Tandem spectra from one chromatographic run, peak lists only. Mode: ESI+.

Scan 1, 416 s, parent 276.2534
m/z: 80.913 95.085 102.915 105.067 109.101 121.100 133.104 136.051 149.024 159.050 191.922 221.919 225.916 236.967
Abundance: 57 64 39 42 39 48 85 38 100 44 49 39 39 39

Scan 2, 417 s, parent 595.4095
m/z: 153.092 184.070 195.006 266.152 270.316 289.175 291.228 293.173 333.278 373.160 488.293 509.273 512.285 593.363
Abundance: 60 86 56 64 97 84 74 89 97 71 100 79 78 75

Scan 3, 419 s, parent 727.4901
m/z: 115.071 271.091 307.168 362.210 365.194 374.240 375.263 377.184 390.198 406.268 419.181 660.960 685.541 724.358
Abundance: 62 74 62 71 68 60 58 61 67 62 100 69 62 62

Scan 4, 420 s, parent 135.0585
m/z: 95.072 106.060 119.056 120.079 121.086
Abundance: 36 30 30 29 100

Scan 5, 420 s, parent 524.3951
m/z: 137.095 150.004 184.071 185.076 186.014 186.077 203.118 211.060 251.143 334.004 341.301 342.308 350.894 407.163
Abundance: 5 5 100 10 6 5 5 5 5 5 15 8 5 5

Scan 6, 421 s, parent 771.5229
m/z: 133.082 262.889 307.185 336.256 375.247 385.229 419.109 441.297 575.694 621.167 637.173 639.053 699.794 768.518
Abundance: 81 81 81 81 100 78 74 89 83 74 80 85 76 76

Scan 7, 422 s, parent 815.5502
m/z: 233.173 313.334 347.139 365.167 374.256 389.318 399.194 419.177 503.180 503.243 547.769 552.760 643.771 757.053
Abundance: 67 48 48 54 49 55 51 66 46 100 57 61 56 54

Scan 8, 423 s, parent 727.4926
m/z: 106.048 115.077 247.129 291.236 301.137 306.917 323.163 333.217 355.143 356.284 363.212 419.177 420.188 460.254
Abundance: 61 56 61 53 71 67 60 61 71 71 68 100 89 56

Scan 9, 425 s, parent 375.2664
m/z: 91.054 105.071 109.096 136.934 156.082 158.105 161.133 164.110 189.029 197.160 233.153 255.052 336.359 355.005
Abundance: 52 48 100 47 55 58 49 46 47 47 54 48 49 47

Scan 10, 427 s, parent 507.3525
m/z: 104.106 156.074 201.157 211.028 235.120 239.135 270.315 273.166 296.226 304.061 312.190 349.085 429.304 445.268
Abundance: 100 74 85 88 80 77 74 91 78 85 77 80 74 85

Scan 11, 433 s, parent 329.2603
m/z: 109.099 118.922 121.021 135.121 136.125 136.934 137.060 170.988 182.986 184.073 187.222 225.936 229.990 267.098
Abundance: 42 39 43 74 49 43 50 39 41 100 40 41 48 45

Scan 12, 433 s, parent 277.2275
m/z: 105.070 107.084 109.101 121.100 123.022 131.082 132.091 134.943 140.953 149.024 152.069 178.973 222.907 234.943
Abundance: 39 45 74 43 51 39 38 38 44 100 49 43 43 42

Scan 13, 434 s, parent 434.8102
m/z: 125.095 186.123 220.116 240.102 250.082 282.167 285.147 325.155 364.692 375.223 400.248 401.245 402.142 433.283
Abundance: 38 37 44 39 43 48 38 38 37 42 37 44 39 100

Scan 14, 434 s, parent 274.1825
m/z: 109.093 118.919 121.104 136.930 149.060 154.942 163.147 184.862 187.998 191.172 193.117 214.981 221.103 234.949
Abundance: 30 41 32 100 36 42 29 35 36 33 32 29 30 30

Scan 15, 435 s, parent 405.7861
m/z: 131.084 213.106 222.034 278.171 291.107 293.169 294.174 295.169 316.166 324.255 333.164 362.218 372.787 403.276
Abundance: 31 29 30 31 30 100 37 31 33 32 29 31 30 84

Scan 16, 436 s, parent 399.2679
m/z: 95.088 98.984 113.060 114.091 115.073 161.095 161.808 247.160 253.148 271.727 287.331 308.205 333.245 379.116
Abundance: 78 78 83 78 100 78 86 76 81 90 85 93 81 79

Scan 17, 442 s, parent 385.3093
m/z: 112.990 119.087 131.087 151.153 156.151 166.130 189.158 210.994 250.215 255.131 278.140 319.154 346.149 365.263
Abundance: 81 79 90 89 90 81 82 84 82 100 76 81 76 82

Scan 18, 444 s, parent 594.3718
m/z: 104.107 281.927 287.050 296.193 305.205 309.202 310.209 311.151 363.899 384.218 441.189 473.302 489.259 546.360
Abundance: 70 17 17 19 17 100 23 17 17 17 19 17 24 21

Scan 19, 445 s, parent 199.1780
m/z: 88.981 105.001 110.976 116.927 120.940 138.954 156.973 157.964 171.076 174.985 176.979 182.096
Abundance: 40 41 58 55 35 40 100 26 39 39 37 35

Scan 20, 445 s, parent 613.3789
m/z: 52.063 95.053 107.084 145.102 184.060 224.169 226.155 275.196 292.686 510.383 553.330 554.353 610.322 610.387
Abundance: 80 81 88 93 74 75 70 100 70 75 72 88 89 98

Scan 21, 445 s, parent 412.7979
m/z: 111.112 140.028 181.118 194.078 275.176 277.168 278.837 281.142 283.030 284.175 292.677 293.190 301.837 309.082
Abundance: 33 33 46 30 100 34 35 33 30 55 68 46 30 30

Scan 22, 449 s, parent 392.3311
m/z: 135.086 150.085 153.124 155.012 159.123 166.135 175.059 262.177 276.192 290.177 304.228 374.295 390.255 390.296
Abundance: 33 55 30 30 32 34 32 100 73 37 32 31 39 37

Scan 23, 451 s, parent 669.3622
m/z: 132.096 221.121 267.090 325.203 341.182 342.178 347.195 388.252 547.297 607.348 609.348 651.334 664.423 667.398
Abundance: 27 27 27 50 44 36 100 28 33 41 43 43 28 48

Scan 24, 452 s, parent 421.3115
m/z: 105.070 131.005 131.086 133.102 143.087 155.070 157.107 179.108 185.130 217.143 402.316 403.280 404.288 419.277
Abundance: 25 16 29 20 27 20 25 17 27 17 16 100 23 39

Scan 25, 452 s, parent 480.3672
m/z: 135.901 149.134 173.122 215.066 221.121 228.137 259.027 306.916 307.219 308.328 309.327 325.197 326.339 327.353
Abundance: 18 18 18 19 19 30 20 20 19 100 24 37 40 26

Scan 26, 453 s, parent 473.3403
m/z: 131.084 161.030 161.131 189.088 215.145 249.107 329.291 341.174 342.181 347.190 369.227 393.265 394.285 471.305
Abundance: 35 34 47 32 31 32 35 100 50 36 32 32 32 83

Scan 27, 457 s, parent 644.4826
m/z: 104.116 175.133 183.103 185.131 225.112 262.167 267.189 294.162 319.225 325.201 341.177 342.177 457.300 463.839
Abundance: 12 10 10 10 11 10 11 10 13 17 100 13 12 10

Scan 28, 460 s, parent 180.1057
m/z: 95.094 102.885 103.980 105.003 117.067 118.941 121.105 123.077 130.979 140.954 151.116 153.017 171.032 177.069
Abundance: 47 59 36 100 37 43 42 37 42 43 45 65 37 59

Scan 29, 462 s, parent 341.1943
m/z: 82.029 107.089 127.115 165.022 165.059 166.026 171.034 181.101 193.052 201.179 205.050 223.062 231.075 233.088
Abundance: 43 51 43 53 54 44 42 43 62 48 67 100 43 58

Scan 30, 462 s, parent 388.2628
m/z: 111.041 135.098 149.095 171.114 176.105 194.117 197.135 198.061 211.020 267.195 276.121 341.177 342.186 359.188
Abundance: 16 22 24 19 33 25 16 16 14 16 18 100 25 34

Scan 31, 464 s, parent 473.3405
m/z: 127.074 149.099 169.028 173.060 222.132 245.053 263.154 342.187 353.228 367.708 371.226 373.279 397.255 471.376
Abundance: 100 77 84 77 77 82 79 89 95 100 85 84 84 90

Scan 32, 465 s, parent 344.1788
m/z: 102.011 156.091 157.103 166.043 172.127 199.093 203.172 231.133 239.174 241.229 277.178 302.293 315.162 324.135
Abundance: 80 72 72 91 100 75 75 77 77 80 83 77 80 78

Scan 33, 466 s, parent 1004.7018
m/z: 249.912 373.269 373.302 374.302 375.211 375.221 375.262 375.303 376.317 377.269 378.323 419.297 559.591 955.384
Abundance: 5 8 5 100 7 5 7 22 6 15 7 5 5 5

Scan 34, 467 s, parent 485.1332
m/z: 104.106 107.055 125.005 151.113 168.043 183.069 191.180 191.240 225.058 259.088 335.184 355.112 399.320 443.339
Abundance: 98 91 84 95 84 82 89 82 100 84 88 86 93 84

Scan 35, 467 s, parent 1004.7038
m/z: 264.744 374.211 374.300 375.249 375.302 376.306 377.268 377.294 377.305 379.200 653.340 654.342 671.288 863.660
Abundance: 3 5 100 5 42 8 6 4 6 3 15 5 5 4

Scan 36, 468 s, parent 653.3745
m/z: 207.124 415.169 532.319 561.276 574.342 575.309 576.317 591.354 593.314 594.328 609.358 635.330 636.336 651.240
Abundance: 25 23 26 37 20 100 39 35 69 29 24 87 72 30

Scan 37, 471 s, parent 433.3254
m/z: 107.088 109.102 121.098 149.134 159.115 177.164 206.122 214.163 295.146 295.193 302.187 322.348 331.221 431.258
Abundance: 85 67 100 68 69 64 69 83 65 63 65 73 71 99

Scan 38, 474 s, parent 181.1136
m/z: 97.963 101.948 110.039 111.972 117.067 119.024 119.085 120.082 132.998 134.084 134.945 140.960 142.978 151.011
Abundance: 41 48 46 53 45 69 100 35 58 46 45 38 34 62

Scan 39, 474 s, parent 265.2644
m/z: 95.082 105.067 110.985 114.987 118.915 135.082 136.936 152.993 163.106 181.141 183.110 189.070 217.079 237.172
Abundance: 41 47 49 58 100 61 48 42 43 55 43 53 42 65

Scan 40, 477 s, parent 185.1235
m/z: 91.054 97.967 110.976 122.839 124.034 127.075 127.974 138.035 139.008 145.118 148.034 160.095 174.131 183.078
Abundance: 100 72 41 53 48 49 46 40 54 62 54 65 46 71

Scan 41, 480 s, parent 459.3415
m/z: 128.085 179.040 184.084 203.181 209.081 213.124 256.013 281.134 307.238 321.205 347.269 420.329 429.297 457.344
Abundance: 57 59 73 67 52 51 50 59 67 56 50 51 54 100

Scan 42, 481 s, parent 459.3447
m/z: 137.058 189.048 202.118 209.078 223.142 223.174 343.188 349.205 352.900 373.227 401.333 408.457 457.293 457.346
Abundance: 59 58 60 64 59 68 64 100 63 62 63 76 74 90

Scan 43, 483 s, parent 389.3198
m/z: 109.098 148.119 150.112 161.059 199.017 235.101 241.124 296.325 327.211 328.226 341.220 343.194 344.206 361.201
Abundance: 29 22 22 23 26 45 27 23 22 23 22 100 32 31

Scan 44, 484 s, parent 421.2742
m/z: 98.988 107.084 121.104 143.083 145.099 153.053 169.114 171.065 232.132 309.126 343.195 359.275 419.276 419.336
Abundance: 45 48 50 48 55 84 43 76 41 45 100 46 80 49

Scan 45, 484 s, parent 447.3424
m/z: 122.097 236.088 261.175 265.101 277.148 309.162 335.180 343.194 356.179 387.318 389.259 429.375 445.326 447.344
Abundance: 52 63 88 53 47 51 51 47 47 55 57 48 100 97

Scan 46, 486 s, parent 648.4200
m/z: 144.077 198.128 212.166 223.140 302.203 333.276 369.210 371.205 376.317 535.319 549.326 553.328 554.331 645.368
Abundance: 72 76 70 72 100 78 81 81 86 80 80 78 74 81

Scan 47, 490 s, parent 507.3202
m/z: 104.103 171.097 197.080 210.078 332.191 335.160 403.264 417.294 444.363 445.302 504.328 505.284 505.341 507.324
Abundance: 48 29 30 37 43 34 31 33 33 49 60 46 100 70

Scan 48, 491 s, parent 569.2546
m/z: 103.061 208.219 208.791 234.123 235.129 243.218 254.143 263.125 304.693 354.790 435.318 483.557 534.864 567.328
Abundance: 65 64 75 67 69 75 65 64 65 68 100 67 65 69

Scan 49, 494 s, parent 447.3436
m/z: 107.082 123.121 145.102 153.055 188.979 263.131 335.219 335.278 336.234 347.205 387.294 445.251 445.286 445.326
Abundance: 53 37 37 43 37 37 96 37 51 40 52 37 76 100

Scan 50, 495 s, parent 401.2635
m/z: 64.986 109.105 117.075 119.087 123.042 133.097 155.071 165.020 193.050 206.913 281.218 289.187 297.203 299.225
Abundance: 33 34 40 100 37 50 50 32 35 39 35 35 34 47

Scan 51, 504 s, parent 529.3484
m/z: 48.031 129.053 131.068 179.072 193.187 207.060 217.129 225.078 317.191 461.333 462.336 471.354 486.819 491.379
Abundance: 39 39 41 38 37 42 39 100 63 87 47 37 41 38

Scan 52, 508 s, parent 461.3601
m/z: 91.053 105.074 145.110 165.016 178.101 179.042 205.088 234.906 333.278 349.227 375.255 401.311 443.354 459.345
Abundance: 35 29 24 25 39 28 28 27 30 32 35 33 40 100

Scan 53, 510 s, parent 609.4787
m/z: 161.133 173.132 175.146 251.091 259.199 259.233 307.220 323.230 333.243 334.245 335.269 339.229 513.390 591.451
Abundance: 48 54 42 36 46 48 69 39 100 43 51 44 37 48

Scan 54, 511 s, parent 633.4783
m/z: 129.055 147.118 149.090 159.116 163.147 173.133 185.134 187.146 201.163 225.162 267.207 285.220 331.226 546.225
Abundance: 71 50 48 78 71 50 59 57 65 47 67 57 100 47

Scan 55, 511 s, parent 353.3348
m/z: 110.072 122.106 131.084 133.099 145.102 147.118 151.149 159.122 163.114 173.130 199.142 218.172 321.209 351.199
Abundance: 46 48 58 100 89 46 50 47 47 69 54 47 48 45

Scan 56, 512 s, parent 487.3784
m/z: 139.111 174.031 187.148 237.043 293.111 293.193 316.167 317.219 341.173 357.657 403.357 423.225 485.360 487.378
Abundance: 29 27 26 27 26 30 27 30 38 27 29 37 36 100

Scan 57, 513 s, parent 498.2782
m/z: 170.993 219.049 225.164 228.057 261.085 313.146 316.315 341.172 342.180 347.137 361.157 435.222 462.934 493.283
Abundance: 30 32 46 41 27 53 29 63 47 100 47 42 28 33

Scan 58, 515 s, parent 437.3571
m/z: 95.082 107.077 129.070 133.106 135.117 165.172 172.124 193.125 195.039 214.151 307.154 435.220 435.275 435.361
Abundance: 73 54 83 56 100 54 67 54 54 55 75 86 74 93

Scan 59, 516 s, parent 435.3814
m/z: 93.068 109.100 119.083 123.081 133.101 157.097 171.113 173.128 189.166 197.136 235.126 321.209 417.344 433.249
Abundance: 61 75 91 64 100 61 67 64 45 43 63 52 83 89

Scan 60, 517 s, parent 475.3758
m/z: 131.005 151.153 172.101 192.190 205.115 226.937 241.122 299.181 363.162 391.380 399.275 457.300 473.361 475.369
Abundance: 34 34 39 34 36 40 34 34 37 36 37 36 46 100

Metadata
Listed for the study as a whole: Acropora, Porites
Instrument: maXis
Sample: extract: 70% methanol; material: coral or algae tissue disc; method: maXis qTOF positive mode; setting: Malden island; transect sample: A
Data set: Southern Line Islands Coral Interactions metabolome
